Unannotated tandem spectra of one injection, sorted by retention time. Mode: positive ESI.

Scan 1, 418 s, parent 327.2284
107.087 4
132.104 4
149.133 3
153.129 4
161.132 4
219.065 3
233.119 4
254.112 3
261.898 10
269.220 4
279.835 4
280.235 3
290.283 2
301.884 3
313.676 5
325.164 3
325.270 18
327.226 100

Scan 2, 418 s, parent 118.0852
85.947 9
118.085 100

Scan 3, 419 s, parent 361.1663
145.016 17
150.158 15
150.981 32
153.991 15
157.025 15
164.997 36
166.998 23
169.014 26
186.991 19
190.007 20
195.066 16
201.006 22
203.021 27
207.072 26
213.021 20
223.027 34
225.017 17
229.034 47
241.040 27
265.070 15
359.163 35
361.167 100

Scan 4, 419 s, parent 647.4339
105.068 2
131.884 2
207.932 2
227.090 1
233.127 2
238.083 1
241.076 2
343.140 3
343.193 100
344.195 18
345.194 4
349.211 2
361.156 3
361.204 55
362.207 10
363.221 2
392.721 1
492.735 2
500.230 2
501.469 2
629.044 2
647.430 3

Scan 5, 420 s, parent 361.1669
140.986 45
164.993 21
167.002 38
176.990 22
179.002 18
184.994 18
185.011 23
189.007 22
199.000 23
201.003 30
203.016 22
205.012 17
211.031 20
223.002 20
229.033 29
242.042 25
249.037 18
263.054 40
265.070 40
343.198 18
359.172 79
361.166 100

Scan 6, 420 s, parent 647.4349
133.034 2
148.058 2
175.815 2
193.049 2
268.096 2
299.141 2
343.194 100
344.198 23
345.200 4
360.778 2
361.203 41
362.180 2
362.217 10
363.210 4
419.266 2
484.255 2
501.189 3
515.828 2
609.353 2
613.046 2
645.266 2
647.427 4

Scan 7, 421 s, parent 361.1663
140.982 13
155.000 7
169.016 18
185.046 7
189.003 14
191.008 8
203.022 8
207.068 7
211.020 13
223.028 25
225.042 6
227.039 8
231.033 8
235.102 8
263.053 8
267.059 9
277.078 14
278.077 7
291.084 8
359.166 30
359.218 8
361.165 100

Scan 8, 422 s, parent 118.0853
76.930 10
115.057 9
118.086 100

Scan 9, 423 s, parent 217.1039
83.086 12
127.078 13
149.009 10
151.938 10
169.980 7
174.960 10
192.985 4
217.105 100

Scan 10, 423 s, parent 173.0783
101.051 12
102.947 4
116.968 5
125.959 6
126.970 11
149.934 6
149.956 4
151.941 5
155.980 10
163.972 10
173.077 100

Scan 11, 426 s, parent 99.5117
96.008 25
97.010 100

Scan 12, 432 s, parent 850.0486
86.096 9
184.077 5
207.078 6
226.916 5
267.190 5
324.941 5
337.946 6
456.945 5
522.898 6
543.962 11
561.896 8
563.969 5
583.973 9
655.963 9
675.996 10
754.537 6
785.014 6
785.576 5
807.667 6
807.994 100
809.007 15
850.050 36

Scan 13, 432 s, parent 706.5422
86.096 3
109.104 5
121.019 5
124.999 7
148.962 3
177.117 5
184.073 100
185.075 18
230.978 5
295.155 5
311.196 5
314.797 4
326.962 3
350.898 3
355.086 4
369.212 4
375.226 4
384.775 3
407.032 4
466.221 3
704.505 4
706.533 48

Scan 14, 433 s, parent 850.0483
175.991 9
184.056 5
184.071 6
220.888 5
304.034 6
306.976 5
315.946 5
319.931 4
361.078 5
412.912 5
432.731 5
469.125 6
471.961 6
544.227 6
549.207 4
636.548 5
675.987 5
792.978 5
808.008 100
809.008 11
845.094 7
850.048 39

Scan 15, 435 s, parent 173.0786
82.027 11
108.916 8
131.950 8
143.983 12
148.978 12
150.007 10
151.942 7
173.078 100

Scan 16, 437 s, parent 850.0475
184.070 5
185.162 4
293.174 5
305.979 8
349.991 4
365.106 5
377.962 5
396.926 4
425.285 4
449.830 4
460.973 4
656.007 4
675.984 13
707.371 4
770.600 4
808.002 100
809.003 19
819.038 4
832.470 5
846.583 4
848.543 4
850.046 41

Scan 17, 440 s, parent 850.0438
184.076 9
219.098 7
245.937 13
297.928 13
299.255 12
299.943 8
307.208 6
322.031 9
388.983 6
425.288 7
447.996 6
533.171 7
543.964 15
670.135 6
675.971 10
685.217 6
693.982 7
807.756 13
808.001 100
808.997 22
810.023 6
850.049 37

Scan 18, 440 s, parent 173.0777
96.940 11
113.940 7
120.032 7
126.966 7
131.931 6
134.059 7
137.963 8
149.967 7
150.975 6
156.972 6
159.994 6
168.915 10
173.078 100

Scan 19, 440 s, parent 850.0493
182.970 5
184.074 6
204.179 5
242.183 5
282.006 5
282.987 5
300.259 7
305.981 8
420.805 6
451.955 5
506.493 6
563.965 6
701.940 5
721.352 6
778.629 6
808.006 100
809.000 18
810.007 6
812.457 5
828.503 9
843.921 5
850.039 19

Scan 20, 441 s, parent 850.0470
151.012 6
155.981 6
184.073 15
185.947 6
286.248 6
305.978 9
329.209 5
339.938 6
482.315 7
504.343 5
543.954 14
563.965 10
655.978 11
660.317 6
675.986 10
676.985 7
720.443 6
808.001 100
809.001 19
810.018 8
847.411 6
850.046 22

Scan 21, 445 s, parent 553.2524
119.085 6
155.032 5
268.984 6
281.051 7
287.108 6
301.778 5
324.858 7
378.773 5
381.818 7
410.933 7
422.281 7
478.451 5
488.302 5
491.702 6
494.802 5
526.995 9
528.986 14
533.271 5
536.988 7
539.404 5
539.989 10
553.253 100

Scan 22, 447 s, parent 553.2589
130.049 8
135.066 6
136.927 7
260.056 6
279.956 7
281.174 6
337.201 6
394.264 8
397.196 9
404.262 9
419.213 11
421.794 8
439.331 9
449.954 6
476.304 7
483.201 7
530.991 8
537.003 15
537.489 11
539.489 6
540.014 7
553.258 100

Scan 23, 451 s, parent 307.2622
81.066 14
83.083 10
95.067 8
95.084 12
109.103 16
121.099 13
125.133 12
129.169 8
139.113 10
151.149 27
155.022 11
179.144 10
201.167 11
223.173 21
241.919 9
251.197 13
261.929 11
292.082 8
305.095 9
305.154 16
305.312 17
307.265 100

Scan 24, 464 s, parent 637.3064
129.066 3
147.105 3
175.012 3
239.050 5
311.185 3
331.212 5
332.211 5
336.972 3
337.025 30
349.179 3
365.304 3
374.013 3
393.084 15
406.921 3
411.097 5
469.117 5
503.177 3
525.177 20
526.163 5
581.243 54
582.244 16
637.303 100

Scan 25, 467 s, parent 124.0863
122.950 9
123.057 20
123.091 15
124.040 10
124.085 100

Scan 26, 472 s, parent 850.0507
109.097 11
137.020 9
184.073 31
200.961 10
241.944 10
251.090 9
254.073 10
256.823 9
285.189 11
298.908 8
299.925 8
412.924 9
543.982 18
550.425 8
655.939 9
663.491 10
675.955 9
676.048 9
807.996 100
809.000 49
847.526 11
850.055 67

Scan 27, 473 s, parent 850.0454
111.116 5
171.065 7
184.070 6
267.998 6
305.988 8
314.297 7
337.020 6
339.943 8
341.907 5
377.315 6
388.225 6
471.283 5
645.483 6
675.974 11
706.581 5
708.425 5
807.998 100
809.003 13
845.806 7
846.566 7
846.665 7
850.051 46

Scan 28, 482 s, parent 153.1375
129.931 4
148.004 8
153.139 100

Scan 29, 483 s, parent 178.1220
119.048 16
131.002 3
141.959 3
153.937 9
155.970 5
178.119 100

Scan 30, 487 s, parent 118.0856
116.970 15
117.057 3
117.959 10
118.087 100

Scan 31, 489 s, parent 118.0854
94.944 11
104.934 5
118.084 100

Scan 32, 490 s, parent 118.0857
116.966 23
117.070 6
117.959 6
118.087 100
118.121 11

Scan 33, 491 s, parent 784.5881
125.000 2
131.084 2
133.067 2
146.973 2
184.074 100
184.212 2
185.077 9
186.079 2
239.224 2
366.126 2
476.859 2
599.495 2
601.536 2
603.538 2
639.564 2
720.846 2
738.532 2
780.557 3
781.464 2
782.520 2
782.569 6
784.584 19

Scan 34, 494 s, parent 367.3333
80.950 10
81.072 14
87.041 25
94.072 13
121.099 14
135.869 11
137.134 10
147.119 14
151.113 12
157.100 16
173.136 12
179.958 10
183.010 12
213.163 18
214.162 11
222.231 20
240.009 11
255.206 12
259.058 13
311.281 14
365.134 31
367.334 100

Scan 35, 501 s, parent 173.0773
116.069 15
148.942 11
153.959 12
154.968 6
173.074 100

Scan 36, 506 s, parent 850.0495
184.072 9
256.259 6
285.142 7
305.984 6
319.931 9
335.982 8
434.756 7
451.956 7
513.237 7
523.957 10
535.267 6
543.957 11
563.960 10
635.965 12
650.520 9
651.521 10
695.981 6
764.471 7
808.001 100
809.016 15
810.011 9
850.055 53

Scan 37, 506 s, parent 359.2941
91.051 17
133.101 16
146.105 10
147.080 11
155.969 14
158.020 11
165.161 15
180.116 14
189.179 12
203.177 12
218.199 12
218.866 10
221.154 17
247.164 11
261.185 10
271.249 10
282.883 10
323.271 11
324.817 14
341.289 10
357.149 12
359.290 100

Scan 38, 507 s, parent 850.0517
177.117 7
184.951 5
204.091 5
207.996 6
237.942 5
245.932 8
268.008 7
269.003 6
305.988 9
412.002 7
461.011 7
463.037 8
469.961 6
489.186 6
563.969 16
651.503 6
676.001 9
807.884 7
808.002 100
808.996 18
832.488 8
850.052 35

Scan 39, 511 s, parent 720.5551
102.065 4
103.055 4
124.999 5
179.185 5
184.073 100
185.073 6
186.078 7
259.169 4
264.276 6
308.287 5
367.019 5
427.869 4
523.538 4
561.690 4
577.513 79
578.523 32
579.532 7
621.805 5
683.582 4
717.529 4
718.537 32
720.559 86

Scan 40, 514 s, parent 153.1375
134.985 8
153.138 100

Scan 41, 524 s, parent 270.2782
116.072 8
138.056 15
190.025 16
203.794 4
270.282 100

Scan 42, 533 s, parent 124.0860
115.964 8
124.087 100

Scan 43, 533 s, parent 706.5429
86.093 3
89.058 2
125.003 2
136.057 2
184.073 100
185.078 7
313.267 3
314.285 3
339.279 3
340.299 3
378.749 4
507.832 3
562.532 3
563.518 2
597.473 2
681.438 3
702.541 3
703.476 2
703.544 4
704.491 2
704.543 5
706.536 35

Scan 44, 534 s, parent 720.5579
109.099 3
125.000 7
177.118 3
184.073 100
185.072 3
245.154 2
256.718 2
274.091 2
281.904 2
292.100 3
308.301 3
411.786 3
537.506 2
577.414 2
577.518 21
578.524 13
579.539 4
684.570 2
694.299 2
717.553 4
718.563 24
720.554 47

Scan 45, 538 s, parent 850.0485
184.068 4
206.010 4
251.118 5
262.239 4
282.151 5
305.979 7
317.943 4
366.290 6
419.014 5
433.860 4
449.955 6
522.258 4
543.958 16
582.329 4
675.974 5
676.981 4
808.003 100
809.004 19
809.994 6
846.570 15
847.510 5
850.051 24

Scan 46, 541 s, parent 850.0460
119.086 6
135.971 5
184.075 10
256.965 8
303.672 8
305.973 5
313.275 6
318.963 6
339.937 7
348.971 6
359.946 8
492.955 6
543.969 8
584.007 5
675.975 9
676.982 7
693.986 7
807.999 100
809.005 18
832.522 5
848.524 6
850.051 25

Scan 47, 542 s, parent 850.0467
132.991 8
171.115 5
179.178 6
184.071 17
186.039 9
250.923 7
265.944 5
306.981 11
389.977 6
533.037 6
554.005 7
572.010 10
588.904 5
667.528 11
675.990 14
790.006 7
807.919 8
808.003 100
808.985 12
809.028 11
846.579 7
850.048 42

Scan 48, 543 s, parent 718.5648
97.100 3
124.998 3
137.132 1
167.963 1
184.073 100
185.075 3
186.075 1
199.127 1
239.229 2
274.088 1
482.315 1
551.345 1
577.518 20
578.517 4
610.599 1
699.235 1
699.284 2
701.419 1
710.729 1
715.080 1
716.503 2
718.569 22

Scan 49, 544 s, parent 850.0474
184.073 11
186.033 6
230.936 7
245.939 6
246.925 5
286.102 5
305.976 11
359.942 9
391.930 5
409.270 5
443.008 4
457.761 5
543.959 5
651.532 7
655.944 5
661.628 5
667.514 5
675.974 12
807.595 5
807.998 100
809.003 21
810.003 9

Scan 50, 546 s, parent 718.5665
86.097 4
124.999 10
156.857 2
165.894 2
184.024 2
184.072 100
234.121 2
238.073 2
256.268 2
265.249 3
282.276 2
485.838 2
577.313 2
577.459 2
577.513 21
578.514 9
579.542 2
606.759 2
688.153 3
699.232 2
716.540 2
718.575 36

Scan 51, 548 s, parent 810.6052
119.089 2
123.114 2
124.999 6
131.088 2
135.116 5
184.073 100
185.074 8
208.001 3
341.308 3
459.314 2
623.492 3
625.519 3
627.531 11
628.544 4
629.549 4
649.519 6
650.529 3
667.531 5
806.589 3
807.567 8
808.545 17
810.596 32

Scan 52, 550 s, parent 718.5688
124.996 1
135.118 3
149.136 2
150.135 1
184.032 2
184.073 100
185.017 1
185.074 6
211.203 2
268.054 1
337.920 1
386.203 1
404.838 1
479.199 1
482.364 2
547.816 1
577.520 27
578.520 9
579.516 1
656.459 2
668.339 1
718.575 27

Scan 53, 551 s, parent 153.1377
79.260 11
153.140 100

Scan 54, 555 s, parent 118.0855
116.969 4
117.960 41
118.087 100

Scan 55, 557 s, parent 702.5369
104.109 4
109.062 3
124.999 8
184.074 100
249.229 4
266.281 7
292.298 4
313.273 17
314.275 5
339.290 26
340.294 5
364.253 8
390.278 11
391.277 5
437.280 4
561.527 12
562.501 4
570.216 3
660.419 4
699.473 4
700.498 5
702.541 33

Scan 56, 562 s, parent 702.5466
135.115 3
184.033 6
184.072 100
184.139 4
185.079 8
186.061 2
283.282 3
284.988 2
292.774 3
309.133 3
313.273 21
339.286 23
390.280 4
392.302 3
437.313 2
462.294 4
463.313 3
470.338 3
559.162 3
561.516 18
700.490 4
702.542 32

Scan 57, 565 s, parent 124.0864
123.059 9
123.093 25
123.962 5
124.044 7
124.086 100

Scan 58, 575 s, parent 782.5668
86.096 8
124.997 5
146.981 31
184.073 100
184.105 2
185.074 6
393.287 5
577.522 16
578.531 3
579.528 3
599.499 16
600.504 13
601.514 4
637.565 3
639.428 3
697.475 3
723.491 18
724.497 9
757.528 3
778.588 2
780.591 4
782.572 75

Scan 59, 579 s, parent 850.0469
120.848 11
124.998 6
133.085 7
184.073 55
206.141 9
234.906 7
265.003 8
268.007 13
283.995 17
400.257 6
478.320 10
551.494 6
649.496 8
667.539 16
675.996 8
734.575 8
808.001 100
809.004 20
831.570 6
834.480 16
835.513 10
850.051 37

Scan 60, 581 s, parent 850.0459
184.073 40
185.943 8
247.238 7
267.993 8
283.991 13
293.978 11
295.977 11
305.982 16
385.268 11
501.210 9
544.961 12
563.953 17
649.512 23
662.327 12
668.533 11
675.977 19
735.542 10
807.919 9
807.995 100
809.973 8
846.566 11
850.038 48

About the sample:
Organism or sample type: Mus musculus
Instrument: maXis
Sample: health: autism spectrum disorder model
Title: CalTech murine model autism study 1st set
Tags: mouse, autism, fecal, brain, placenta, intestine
